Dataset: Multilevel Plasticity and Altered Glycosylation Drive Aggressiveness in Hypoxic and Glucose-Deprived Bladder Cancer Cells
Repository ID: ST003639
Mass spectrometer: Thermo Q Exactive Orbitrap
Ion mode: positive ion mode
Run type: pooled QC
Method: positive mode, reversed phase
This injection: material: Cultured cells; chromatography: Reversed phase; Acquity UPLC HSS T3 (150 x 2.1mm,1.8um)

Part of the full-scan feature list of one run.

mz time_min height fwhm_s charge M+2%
502.373 9.17 1.0e5 5 - -
611.183 9.17 4.4e4 12 - -
114.098 9.19 1.4e5 21 - -
102.134 9.19 1.2e5 32 - -
458.347 9.19 8.0e4 9 - -
369.125 9.19 7.5e4 9 - -
165.091 9.19 7.4e4 75 - -
117.091 9.19 6.3e4 90 - -
279.286 9.19 5.0e4 11 - -
155.118 9.19 4.1e4 8 - -
299.258 9.22 1.9e5 9 - -
326.269 9.22 1.5e5 7 - -
370.295 9.22 1.2e5 11 - -
414.321 9.22 1.0e5 7 - -
331.224 9.22 8.8e4 7 - -
546.353 9.22 8.3e4 7 - -
90.075 9.22 6.8e4 113 - -
281.247 9.22 6.6e4 50 - -
150.047 9.22 6.0e4 27 - -
149.132 9.22 5.3e4 23 - -
188.128 9.24 2.7e5 5 - -
155.107 9.24 2.1e5 15 - -
170.118 9.24 2.1e5 7 - -
352.246 9.24 1.7e5 5 - -
321.240 9.24 8.7e4 17 - -
81.053 9.24 4.9e4 9 - -
588.549 9.24 4.6e4 44 - -
708.542 9.24 4.0e4 11 - -
102.122 9.26 1.0e5 47 - -
141.037 9.26 5.3e4 46 - -
151.075 9.26 4.8e4 21 - -
79.018 9.26 3.9e4 8 - -
136.017 9.31 1.3e5 49 - -
413.266 9.31 6.6e4 75 - -
255.232 9.31 6.2e4 45 - -
291.231 9.33 1.1e5 12 - -
247.206 9.33 5.5e4 44 - -
135.980 9.35 1.5e5 28 - -
419.316 9.35 7.2e4 5 - -
136.012 9.37 3.9e5 29 - -
